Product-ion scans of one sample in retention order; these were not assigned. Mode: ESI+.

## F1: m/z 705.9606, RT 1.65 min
n|m/e|intensity
1|330.958|5
2|508.908|5
3|530.918|5
4|540.868|5
5|551.182|4
6|602.008|4
7|642.436|3
8|643.839|7
9|643.942|5
10|644.009|100
11|645.016|19
12|645.787|6
13|646.035|3
14|651.700|4

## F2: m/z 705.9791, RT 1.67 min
n|m/e|intensity
1|422.783|3
2|504.998|3
3|524.778|3
4|602.026|3
5|642.963|4
6|644.009|100
7|645.016|26
8|660.013|3
9|705.973|11

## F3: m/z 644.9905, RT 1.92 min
n|m/e|intensity
1|115.038|82
2|133.941|79
3|226.955|74
4|262.916|72
5|339.023|100
6|350.987|41
7|370.926|44
8|437.520|85
9|444.816|67
10|444.873|97
11|515.789|59
12|516.938|62
13|527.895|87
14|530.885|67
15|550.830|69
16|582.731|67

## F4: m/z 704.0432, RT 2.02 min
n|m/e|intensity
1|400.855|6
2|418.847|3
3|428.663|4
4|478.817|6
5|589.820|3
6|602.028|3
7|605.851|4
8|631.901|4
9|631.944|4
10|643.930|11
11|644.012|100
12|645.016|25
13|646.006|6

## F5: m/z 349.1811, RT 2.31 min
n|m/e|intensity
1|131.984|11
2|146.916|9
3|189.056|10
4|244.994|9
5|262.990|7
6|266.060|11
7|341.689|14
8|349.183|100

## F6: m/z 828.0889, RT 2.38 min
n|m/e|intensity
1|203.056|23
2|217.081|31
3|226.121|38
4|244.127|43
5|258.106|24
6|308.162|44
7|344.115|30
8|513.255|27
9|514.250|25
10|589.342|23
11|644.008|61
12|645.002|28
13|676.721|23
14|679.262|23
15|688.842|23
16|769.877|26
17|773.870|25
18|774.646|27
19|784.573|26
20|788.414|40
21|803.718|25
22|807.043|28
23|819.016|28
24|819.432|26
25|825.090|26
26|825.174|26
27|825.630|26
28|828.093|100

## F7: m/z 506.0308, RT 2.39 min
n|m/e|intensity
1|130.064|10
2|155.093|9
3|156.112|11
4|159.091|30
5|173.128|14
6|175.120|14
7|199.068|9
8|201.151|10
9|202.127|9
10|216.135|12
11|345.220|12
12|354.233|9
13|407.229|14
14|416.237|26
15|427.747|9
16|459.249|20
17|462.014|10
18|463.014|9
19|472.733|8
20|484.265|11
21|488.273|15
22|488.322|37
23|488.592|23
24|488.924|10
25|496.598|8
26|501.524|13
27|501.776|18
28|506.032|100

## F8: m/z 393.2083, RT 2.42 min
n|m/e|intensity
1|87.045|6
2|134.059|5
3|143.038|5
4|191.002|7
5|209.116|6
6|225.054|4
7|241.986|3
8|256.945|6
9|283.089|3
10|304.950|3
11|306.985|4
12|312.973|3
13|326.015|4
14|337.120|7
15|347.982|4
16|370.926|4
17|393.208|100

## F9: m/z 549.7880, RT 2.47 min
n|m/e|intensity
1|110.070|9
2|132.079|6
3|138.069|6
4|159.091|15
5|170.068|9
6|175.116|14
7|248.099|6
8|277.137|6
9|281.136|6
10|289.121|7
11|296.150|10
12|297.145|5
13|299.030|5
14|315.007|5
15|324.145|19
16|359.195|6
17|375.148|6
18|377.935|7
19|385.244|6
20|392.005|9
21|401.282|5
22|403.951|5
23|454.918|8
24|470.858|6
25|479.000|7
26|526.947|7
27|538.547|7
28|549.790|100

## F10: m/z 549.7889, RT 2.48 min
n|m/e|intensity
1|110.066|5
2|129.098|7
3|130.060|7
4|159.090|4
5|175.124|14
6|201.119|5
7|214.949|6
8|283.045|7
9|293.010|10
10|316.139|6
11|316.987|4
12|324.148|19
13|325.153|4
14|341.182|5
15|381.719|6
16|387.002|4
17|393.006|4
18|435.024|5
19|438.489|7
20|472.236|7
21|476.259|5
22|476.961|5
23|478.942|5
24|501.522|5
25|507.844|5
26|518.992|7
27|538.266|6
28|549.787|100

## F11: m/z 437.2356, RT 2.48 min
n|m/e|intensity
1|85.028|8
2|197.017|8
3|274.140|7
4|279.031|6
5|289.161|5
6|303.034|7
7|314.998|8
8|324.884|6
9|415.117|8
10|434.901|5
11|435.151|9
12|437.233|100

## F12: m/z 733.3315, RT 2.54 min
n|m/e|intensity
1|89.104|17
2|175.106|15
3|186.074|12
4|239.098|13
5|242.072|13
6|284.085|10
7|291.146|11
8|297.201|12
9|389.121|12
10|445.239|17
11|456.773|11
12|514.015|11
13|556.296|18
14|574.296|16
15|592.835|17
16|626.997|17
17|638.679|12
18|645.330|28
19|646.320|11
20|666.142|14
21|691.250|12
22|703.300|11
23|704.355|16
24|704.948|18
25|707.019|14
26|708.243|24
27|709.389|11
28|733.330|100

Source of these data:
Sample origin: Homo sapiens
Instrument: maXis
Preparation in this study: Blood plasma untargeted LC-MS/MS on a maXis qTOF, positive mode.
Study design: Human blood plasma was collected over time after a dose of probe drugs (omeprazole, dextromethorphan, caffeine, midazolam) before and after antibiotic treatment to test how the gut microbiome affects drug metabolism. The data also serve to test ion identity networking.
This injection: time: 030 min after dosing; method: LC-MS/MS positive mode maXis; clinical group: after antibiotics; treatment: probe drugs (omeprazole, dextromethorphan, caffeine, midazolam); material: blood plasma
Title: INN - Drug Metabolism Blood
